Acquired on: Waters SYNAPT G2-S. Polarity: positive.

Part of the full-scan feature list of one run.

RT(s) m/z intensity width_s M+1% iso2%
132 276.126 2.4e3 24 - -
132 166.123 2.4e3 21 - -
137 174.055 3.3e3 67 - -
140 246.075 2.9e3 41 - -
140 259.076 2.5e3 21 - -
140 453.099 1.9e3 45 - -
145 371.131 3.3e3 25 - -
145 276.084 2.3e3 24 - -
145 249.074 2.0e3 34 - -
145 167.107 1.6e3 58 - -
145 260.128 1.5e3 34 - -
149 285.131 3.2e3 26 - -
149 233.081 2.8e3 17 - -
149 273.131 2.6e3 20 - -
149 235.096 2.1e3 95 - -
149 179.107 1.9e3 29 - -
152 463.121 3.5e3 17 - -
152 441.137 2.4e3 37 - -
152 155.070 2.2e3 17 - -
152 261.073 1.9e3 16 - -
152 280.116 1.8e3 38 - -
152 453.172 1.7e3 24 - -
152 403.099 1.7e3 20 - -
152 291.121 1.6e3 20 - -
157 373.146 3.4e3 41 - -
157 449.198 3.3e3 17 - -
157 332.150 3.1e3 17 - -
157 368.114 9.5e2 29 - -
161 297.145 2.8e3 29 - -
161 290.140 2.0e3 41 - -
161 177.091 1.7e3 29 - -
166 193.122 3.0e3 25 - -
166 163.113 2.2e3 25 - -
166 131.086 2.0e3 75 - -
166 151.112 1.7e3 13 - -
166 121.102 1.4e3 36 - -
166 279.093 1.4e3 86 - -
166 205.122 1.1e3 82 - -
166 159.081 1.1e3 70 - -
169 153.029 2.7e3 17 - -
169 219.101 2.1e3 58 - -
174 384.136 1.7e3 34 - -
174 234.114 1.3e3 29 - -
174 189.127 8.5e2 41 - -
178 489.126 3.2e3 20 - -
178 421.108 3.0e3 41 - -
178 317.155 2.4e3 29 - -
178 483.112 2.2e3 24 - -
178 276.122 1.7e3 29 - -
178 194.118 1.4e3 50 - -
181 161.096 3.0e3 29 - -
181 480.186 2.5e3 25 - -
181 217.122 2.4e3 54 - -
181 235.133 2.3e3 20 - -
181 451.157 2.3e3 20 - -
181 405.116 2.0e3 29 - -
181 297.165 1.7e3 25 - -
181 339.176 1.1e3 32 - -
181 443.189 8.5e2 15 - -
181 451.121 7.0e2 36 - -
186 407.131 3.4e3 54 - -
186 323.157 3.1e3 25 - -
186 229.119 2.9e3 49 - -
186 367.135 2.2e3 20 - -
186 370.129 1.8e3 20 - -
186 247.132 1.7e3 42 - -
186 386.149 1.6e3 86 - -
186 330.135 1.2e3 29 - -
186 471.183 1.0e3 41 - -
186 273.110 8.7e2 29 - -
186 187.075 8.1e2 32 - -
186 143.086 5.9e2 25 - -
190 419.183 3.2e3 20 - -
190 353.120 3.0e3 22 - -
190 145.102 2.4e3 37 - -
190 195.101 2.0e3 37 - -
190 217.085 2.0e3 49 - -
190 374.253 1.9e3 36 - -
190 331.172 1.1e3 29 - -
190 371.132 9.1e2 42 - -
190 357.188 9.1e2 40 - -
190 189.054 7.0e2 17 - -
190 331.118 6.9e2 29 - -
190 283.116 6.7e2 54 - -
194 337.162 2.9e3 29 - -
194 447.123 1.2e3 52 - -
194 227.069 8.5e2 33 - -
194 473.104 7.0e2 29 - -
198 195.065 3.1e3 24 - -
198 253.142 2.9e3 54 - -
198 232.099 2.3e3 29 - -
198 245.078 2.2e3 40 - -
198 275.088 2.1e3 20 - -
198 249.073 1.2e3 32 - -
198 165.055 1.2e3 25 - -
198 205.097 1.0e3 37 - -
198 275.126 1.0e3 37 - -
198 309.078 8.1e2 17 - -
203 277.105 3.1e3 20 - -
203 287.145 2.3e3 29 - -
203 279.157 1.6e3 20 - -
203 431.185 1.3e3 37 - -
203 207.112 1.1e3 20 - -
203 229.141 1.0e3 42 - -
203 317.102 7.9e2 52 - -
203 171.149 5.6e2 52 - -
206 247.096 3.3e3 29 - -
206 203.109 2.9e3 17 - -
206 384.144 2.5e3 40 - -
206 239.126 2.4e3 54 - -
206 293.136 2.3e3 73 - -
206 269.136 2.1e3 29 - -
206 257.080 8.2e2 65 - -
206 207.067 8.1e2 42 - -
206 411.233 6.2e2 29 - -
210 271.165 2.6e3 17 - -
210 109.102 2.4e3 29 - -
210 136.076 2.4e3 24 - -
210 125.097 2.3e3 25 - -
210 145.065 2.0e3 24 - -
210 407.093 1.8e3 12 - -
210 439.156 1.4e3 15 - -
210 241.087 1.2e3 29 - -
215 115.055 3.2e3 17 - -
215 443.152 2.3e3 32 - -
215 271.095 1.0e3 72 - -
215 321.167 8.8e2 17 - -
215 195.087 4.6e2 37 - -
218 271.151 3.3e3 37 - -
218 191.143 3.2e3 20 - -
218 401.141 3.1e3 33 - -
218 255.101 1.3e3 12 - -
218 369.116 7.4e2 20 - -
223 231.101 2.8e3 42 - -
223 211.131 2.7e3 17 - -
223 221.116 2.0e3 32 - -
223 279.122 1.7e3 44 - -
223 400.102 1.3e3 21 - -
223 151.112 1.2e3 20 - -
223 117.935 8.3e2 107 - -
223 151.923 8.2e2 70 - -
223 109.066 5.4e2 28 - -
223 507.240 5.1e2 17 - -
226 239.090 2.2e3 20 - -
226 147.045 1.0e3 25 - -
226 317.138 1.0e3 17 - -
226 401.106 6.5e2 37 - -
226 192.923 4.9e2 37 - -
226 152.986 4.8e2 20 - -
231 435.174 2.9e3 28 - -
231 175.112 2.7e3 20 - -
231 313.161 2.6e3 20 - -
231 147.117 2.2e3 24 - -
231 368.206 1.8e3 25 - -
231 421.113 1.6e3 36 - -
231 355.173 1.3e3 25 - -
231 548.265 9.1e2 17 - -
231 405.115 8.8e2 20 - -
231 477.174 4.7e2 28 - -
235 245.116 2.9e3 17 - -
235 153.019 2.3e3 28 - -
235 326.196 2.2e3 12 - -
235 159.117 1.8e3 25 - -
235 252.129 6.9e2 65 - -
235 159.029 5.5e2 28 - -
235 209.927 4.2e2 25 - -
238 163.076 2.8e3 25 - -
238 201.956 8.6e2 110 - -
243 277.142 3.3e3 17 - -
243 189.091 3.0e3 57 - -
243 223.131 2.5e3 29 - -
243 287.087 2.4e3 25 - -
243 296.034 2.3e3 17 - -
243 318.227 2.2e3 20 - -
243 432.127 2.1e3 57 - -
243 161.096 2.1e3 45 - -
243 523.252 1.6e3 24 - -
243 237.148 8.3e2 86 - -
243 123.117 8.1e2 32 - -
243 143.086 7.7e2 32 - -
243 395.131 6.2e2 49 - -
247 151.076 2.0e3 20 - -
247 548.271 1.4e3 20 - -
247 182.059 1.1e3 42 - -
247 419.128 5.4e2 33 - -
247 563.247 4.4e2 20 - -
251 233.077 3.5e3 12 - -
251 409.147 3.4e3 29 - -
251 409.182 3.3e3 17 - -
251 221.115 2.2e3 40 - -
255 413.140 3.3e3 29 24 -
255 354.227 3.2e3 17 - -
255 489.125 2.8e3 17 - -
255 211.075 2.7e3 17 - -
255 453.013 2.7e3 12 - -
255 400.139 2.7e3 25 - -
255 285.076 2.6e3 20 - -
255 365.065 2.3e3 20 - -
255 309.075 1.9e3 25 - -
255 242.056 1.7e3 17 - -
255 237.110 1.6e3 40 - -
255 187.075 1.2e3 20 - -
255 153.067 1.2e3 29 - -
255 128.062 1.2e3 45 - -
255 245.153 1.1e3 24 - -
255 297.076 9.4e2 20 - -
255 299.090 5.2e2 65 - -
260 169.059 2.3e3 15 - -
260 265.143 2.1e3 29 - -
260 107.086 1.9e3 37 - -
260 468.125 1.6e3 17 - -
260 342.086 1.4e3 20 - -
260 145.065 1.4e3 29 - -
260 175.074 1.0e3 20 - -
260 141.070 9.7e2 106 - -
260 283.154 9.2e2 24 - -
260 314.138 7.3e2 17 - -
260 321.168 5.1e2 37 - -
263 273.110 2.7e3 37 - -
263 371.167 2.5e3 45 - -
263 137.060 2.4e3 25 - -
263 435.126 2.4e3 29 - -
263 259.094 1.3e3 37 - -
263 325.160 8.8e2 29 - -
263 411.235 8.6e2 37 - -
267 387.162 2.1e3 33 - -
267 233.154 1.2e3 57 - -
267 507.239 9.2e2 20 - -
267 271.098 4.4e2 32 - -
272 301.162 2.4e3 25 - -
272 301.072 2.0e3 20 - -
272 268.095 1.3e3 28 - -
272 153.023 7.9e2 25 - -
272 144.992 7.6e2 175 - -
272 171.149 7.0e2 60 - -
272 114.972 6.5e2 162 - -
272 319.151 6.2e2 69 - -
272 181.086 6.0e2 53 - -
275 281.136 1.0e3 60 - -
275 307.116 9.9e2 25 - -
275 193.133 8.3e2 25 - -
275 312.122 7.8e2 25 - -
275 473.197 7.7e2 36 - -
275 217.105 6.2e2 28 - -
275 279.122 5.9e2 20 - -
275 173.133 4.8e2 25 - -
275 179.917 4.6e2 61 - -
280 417.078 2.6e3 13 - -
280 291.120 2.4e3 25 - -
280 308.152 1.4e3 16 - -
280 197.116 1.2e3 25 - -
280 205.123 9.6e2 23 - -
280 142.967 8.5e2 110 - -
280 486.231 7.7e2 49 - -
283 251.125 3.5e3 20 - -
283 245.117 3.3e3 32 - -
283 135.117 2.6e3 16 - -
283 199.021 2.1e3 20 - -
283 405.116 1.5e3 28 - -
283 177.128 1.4e3 40 - -
283 130.967 1.2e3 191 - -
283 247.097 1.1e3 25 - -
283 184.885 3.5e2 23 - -
288 125.096 2.9e3 25 - -
288 165.091 2.8e3 23 - -
288 281.172 1.8e3 20 - -
288 223.169 1.6e3 28 - -
288 191.072 7.6e2 45 - -
288 309.937 7.2e2 81 - -
288 400.164 6.9e2 36 - -
288 269.910 6.3e2 73 - -
288 304.159 5.1e2 20 - -
288 193.917 3.8e2 65 - -
292 113.964 3.5e3 208 - -
292 121.065 3.3e3 16 - -
292 360.238 3.1e3 15 - -
292 137.097 2.5e3 16 - -
292 208.944 1.7e3 129 - -
292 392.126 1.1e3 20 - -
292 158.962 1.1e3 105 - -
292 192.949 1.0e3 85 - -
295 318.228 2.7e3 23 - -
295 471.181 7.6e2 32 - -
295 207.112 5.3e2 60 - -
295 222.960 5.2e2 65 - -
295 189.128 3.2e2 41 - -
300 149.097 3.3e3 20 - -
300 121.102 2.9e3 20 - -
300 301.058 2.8e3 20 - -
300 145.102 2.2e3 36 - -
300 133.041 2.1e3 20 - -
300 163.112 1.9e3 16 - -
300 311.084 1.8e3 20 - -
300 173.096 1.8e3 28 - -
300 142.047 1.8e3 20 - -
300 449.141 1.5e3 12 - -
300 112.956 1.4e3 142 - -
300 203.107 1.4e3 16 - -
300 223.065 1.4e3 20 - -
300 383.130 1.2e3 28 - -
300 180.102 1.2e3 36 - -
300 136.931 1.1e3 167 - -
300 361.200 9.2e2 25 - -
300 109.065 8.7e2 20 - -
300 286.920 6.7e2 48 - -
300 124.036 6.5e2 23 - -
300 412.163 4.8e2 16 - -
300 193.131 3.7e2 21 - -
300 469.204 3.7e2 28 - -
303 316.210 2.7e3 23 - -
303 131.086 2.3e3 20 - -
303 401.178 2.2e3 23 - -
303 317.213 2.1e3 25 - -
303 417.239 2.0e3 16 - -
303 551.266 1.5e3 20 - -
303 125.987 7.9e2 208 - -
303 239.037 7.6e2 28 - -
303 456.192 4.3e2 20 - -
303 300.124 3.4e2 61 - -
308 429.172 2.8e3 13 - -
308 499.213 2.1e3 56 - -
308 209.939 1.1e3 137 - -
308 173.133 1.0e3 13 - -
308 427.151 6.2e2 23 - -
308 165.056 5.9e2 28 - -
308 150.915 4.4e2 52 - -
308 213.923 4.3e2 32 - -
308 235.169 3.9e2 20 - -
308 197.916 3.4e2 25 - -
311 268.910 3.2e3 81 - -
311 407.131 1.5e3 41 - -
311 167.917 1.3e3 142 - -
311 218.929 1.3e3 93 - -
311 236.939 1.1e3 154 - -
311 192.923 7.0e2 88 - -
311 149.906 4.3e2 69 - -
311 138.990 4.0e2 53 - -
311 101.941 3.6e2 56 - -
316 133.065 1.9e3 32 - -
316 126.972 1.4e3 211 - -
316 187.074 1.4e3 28 - -
316 233.079 1.4e3 20 - -
316 399.162 1.2e3 20 - -
316 131.951 6.9e2 85 - -
316 301.140 4.9e2 40 - -
316 287.918 4.2e2 69 - -
316 214.918 3.5e2 28 - -
316 196.912 3.3e2 56 - -
320 175.076 2.2e3 25 - -
320 374.162 1.4e3 20 - -
320 301.079 9.9e2 20 - -
320 141.959 7.9e2 170 - -
320 445.111 6.8e2 28 - -
320 169.100 5.9e2 28 - -
320 461.149 5.0e2 56 - -
320 171.117 4.2e2 43 - -
323 119.086 3.1e3 15 - -
323 255.029 2.9e3 15 - -
323 210.034 2.3e3 20 - -
323 140.069 2.2e3 105 - -
323 439.162 2.0e3 28 - -
323 267.056 1.9e3 15 - -
323 461.139 1.8e3 15 - -
323 203.107 1.8e3 15 - -
323 257.032 1.7e3 23 - -
323 192.024 1.3e3 28 - -
323 441.171 1.1e3 20 - -
323 314.055 1.0e3 28 - -
323 159.957 9.5e2 162 - -
323 221.047 6.7e2 36 - -
323 139.007 5.7e2 48 - -
323 269.081 3.8e2 28 - -
328 237.934 4.3e2 68 - -
328 124.086 3.6e2 28 - -
328 156.890 3.4e2 25 - -
331 191.941 1.5e3 145 - -
331 151.923 1.3e3 81 - -
331 250.900 1.1e3 81 - -
331 181.933 8.6e2 81 - -
331 217.105 7.0e2 44 - -
331 239.164 6.9e2 45 - -
331 209.928 5.5e2 81 - -
336 107.050 3.4e3 17 - -
336 698.011 3.1e3 17 - -
336 697.761 2.3e3 12 63 -
336 245.894 1.5e3 97 - -
336 346.258 1.0e3 33 - -
336 117.935 1.0e3 80 - -
336 301.107 5.6e2 23 - -
336 191.934 5.2e2 36 - -
340 371.168 1.6e3 29 - -
340 345.188 1.2e3 20 - -
340 263.163 5.1e2 36 - -
344 130.050 3.1e3 15 - -
344 145.065 3.0e3 20 - -
344 447.127 2.1e3 15 - -
344 486.232 1.9e3 12 - -
344 315.123 1.7e3 58 - -
344 415.156 1.6e3 20 - -
344 173.079 6.4e2 60 - -
